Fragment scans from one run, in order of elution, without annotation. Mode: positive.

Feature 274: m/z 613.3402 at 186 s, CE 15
121.027 = 11
162.129 = 6
197.960 = 7
206.162 = 11
207.034 = 11
232.984 = 8
242.297 = 8
267.154 = 7
279.207 = 13
302.057 = 6
327.197 = 13
336.813 = 7
337.994 = 8
359.271 = 11
385.265 = 7
389.197 = 7
394.196 = 7
396.936 = 8
408.148 = 12
410.954 = 7
413.271 = 9
427.101 = 7
436.150 = 9
451.175 = 7
462.654 = 12
464.701 = 7
476.889 = 9
480.143 = 11
485.291 = 7
493.195 = 12
542.533 = 8
557.132 = 11
586.399 = 21
590.577 = 14
601.544 = 22
613.335 = 100

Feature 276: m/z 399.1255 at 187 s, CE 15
114.067 = 33
117.031 = 30
119.015 = 30
120.081 = 57
125.025 = 33
143.084 = 37
147.116 = 72
149.133 = 30
151.080 = 37
153.048 = 32
165.127 = 48
169.018 = 61
172.877 = 35
175.005 = 43
179.041 = 42
181.088 = 100
190.021 = 56
198.024 = 37
203.001 = 48
203.103 = 32
207.116 = 35
210.010 = 38
211.131 = 73
220.101 = 41
227.129 = 35
235.016 = 54
250.058 = 34
254.039 = 82
272.186 = 32
276.989 = 35
285.110 = 44
291.117 = 96
334.381 = 33
338.231 = 32
359.121 = 43
382.213 = 33

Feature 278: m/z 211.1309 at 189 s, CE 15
105.071 = 40
106.924 = 40
113.963 = 60
117.057 = 35
118.979 = 60
122.078 = 32
127.087 = 91
129.069 = 100
130.011 = 72
137.118 = 49
141.072 = 47
144.922 = 98
151.999 = 77
152.060 = 32
153.069 = 46
158.050 = 47
159.964 = 32
163.829 = 60
163.977 = 33
165.068 = 70
173.922 = 47
174.017 = 56
179.073 = 37
179.225 = 49
180.076 = 38
181.078 = 35
181.090 = 35
182.179 = 58
184.074 = 79
197.914 = 68
202.155 = 40
202.913 = 47
203.053 = 33
207.787 = 49
209.269 = 39
211.130 = 47

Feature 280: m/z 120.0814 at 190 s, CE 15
109.077 = 100

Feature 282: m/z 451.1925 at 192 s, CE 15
121.065 = 32
137.064 = 27
148.091 = 41
164.050 = 55
166.086 = 25
181.026 = 28
181.105 = 49
189.161 = 31
195.068 = 26
202.012 = 33
202.120 = 27
218.145 = 81
221.053 = 45
222.031 = 56
225.922 = 40
227.034 = 35
251.054 = 28
260.769 = 25
261.082 = 28
261.278 = 32
275.130 = 51
275.168 = 82
276.172 = 100
286.786 = 35
308.949 = 25
315.104 = 72
319.788 = 25
332.113 = 26
343.153 = 34
346.122 = 25
387.155 = 31
399.380 = 27
413.103 = 77
414.274 = 36
429.666 = 24
451.194 = 43

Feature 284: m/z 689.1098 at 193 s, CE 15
122.151 = 62
136.048 = 44
141.102 = 45
184.161 = 47
190.214 = 45
265.845 = 50
292.132 = 64
295.723 = 77
308.076 = 47
315.153 = 50
320.108 = 84
342.362 = 45
345.853 = 56
349.404 = 54
373.432 = 48
377.245 = 48
382.651 = 48
384.117 = 61
391.153 = 43
434.969 = 44
445.708 = 50
456.175 = 45
461.924 = 56
501.552 = 100
501.885 = 47
518.891 = 57
533.118 = 67
535.253 = 70
592.737 = 46
596.623 = 86
617.042 = 82
617.631 = 52
637.520 = 53
666.509 = 85
672.550 = 88
687.018 = 54

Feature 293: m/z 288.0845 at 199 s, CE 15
104.062 = 31
105.072 = 45
113.046 = 41
118.054 = 48
119.056 = 37
129.904 = 54
130.066 = 48
134.975 = 34
141.036 = 34
144.080 = 44
146.106 = 58
147.012 = 31
151.047 = 44
151.125 = 39
153.061 = 100
156.999 = 58
160.999 = 46
166.929 = 38
175.077 = 35
185.133 = 34
190.021 = 41
199.862 = 38
200.964 = 34
201.021 = 46
203.001 = 46
205.008 = 55
206.019 = 32
207.034 = 41
212.864 = 31
215.120 = 62
226.088 = 87
242.123 = 46
258.053 = 41
270.079 = 96
271.206 = 66
273.128 = 34

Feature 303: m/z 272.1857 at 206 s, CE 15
111.988 = 22
113.113 = 100
117.071 = 39
128.873 = 82
130.049 = 33
131.088 = 31
132.901 = 52
141.071 = 47
146.064 = 31
152.051 = 41
153.020 = 27
156.012 = 66
157.020 = 31
157.092 = 57
158.096 = 26
166.064 = 52
166.929 = 28
172.003 = 26
175.041 = 24
180.077 = 31
189.871 = 36
190.092 = 41
191.037 = 26
195.068 = 27
202.919 = 28
204.076 = 46
213.056 = 35
214.061 = 26
220.171 = 47
227.084 = 42
228.059 = 32
230.013 = 36
242.108 = 26
254.861 = 40
255.081 = 27
256.167 = 93

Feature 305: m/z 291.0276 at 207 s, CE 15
106.076 = 45
120.081 = 74
123.010 = 57
126.055 = 52
131.085 = 40
133.907 = 45
139.054 = 38
153.056 = 90
154.070 = 36
162.877 = 36
163.997 = 64
169.936 = 38
171.060 = 55
172.867 = 90
174.029 = 60
179.096 = 73
181.067 = 38
185.098 = 38
190.061 = 57
190.069 = 71
190.076 = 60
193.045 = 81
193.215 = 83
199.029 = 48
200.085 = 50
201.061 = 62
203.108 = 55
204.101 = 55
205.973 = 50
206.111 = 48
208.956 = 50
211.069 = 100
220.947 = 50
220.998 = 74
245.090 = 40
291.029 = 45

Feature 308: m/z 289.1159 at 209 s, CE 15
111.135 = 34
115.057 = 49
116.051 = 32
120.981 = 34
126.970 = 37
133.077 = 37
144.998 = 33
146.098 = 47
151.968 = 46
165.063 = 45
165.073 = 70
167.854 = 57
168.997 = 37
172.088 = 71
181.903 = 33
186.017 = 42
188.048 = 33
189.050 = 37
190.073 = 37
190.853 = 33
194.159 = 36
201.101 = 54
202.085 = 100
207.938 = 46
211.067 = 45
216.824 = 45
217.992 = 41
218.004 = 55
219.077 = 38
226.200 = 46
228.065 = 38
237.049 = 36
247.098 = 63
265.063 = 39
270.700 = 57
289.112 = 90

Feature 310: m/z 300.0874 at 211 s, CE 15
105.070 = 34
112.021 = 32
123.946 = 39
126.899 = 35
128.966 = 31
138.092 = 61
152.061 = 31
159.093 = 37
161.980 = 57
163.039 = 39
168.076 = 67
180.080 = 84
180.104 = 57
183.113 = 41
185.124 = 84
191.068 = 31
192.962 = 61
193.055 = 53
197.917 = 41
207.035 = 41
210.025 = 31
211.893 = 51
214.040 = 51
221.044 = 43
221.097 = 35
223.108 = 53
225.890 = 33
226.921 = 45
227.116 = 31
228.070 = 31
238.999 = 33
239.951 = 100
240.966 = 33
255.092 = 35
258.114 = 33
262.867 = 45

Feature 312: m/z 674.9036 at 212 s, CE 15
168.064 = 20
193.048 = 16
209.136 = 19
224.092 = 30
237.050 = 21
242.024 = 16
246.929 = 23
287.077 = 39
297.087 = 19
309.134 = 22
309.233 = 15
325.148 = 16
326.150 = 21
326.936 = 18
367.178 = 17
379.181 = 27
386.105 = 18
391.143 = 18
400.973 = 18
418.231 = 20
424.043 = 23
431.946 = 18
433.184 = 17
451.133 = 16
481.159 = 15
489.044 = 19
494.651 = 35
498.167 = 24
500.056 = 28
503.107 = 15
522.154 = 28
546.235 = 18
571.289 = 33
596.006 = 38
631.124 = 16
651.906 = 100

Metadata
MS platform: Waters SYNAPT G2-S
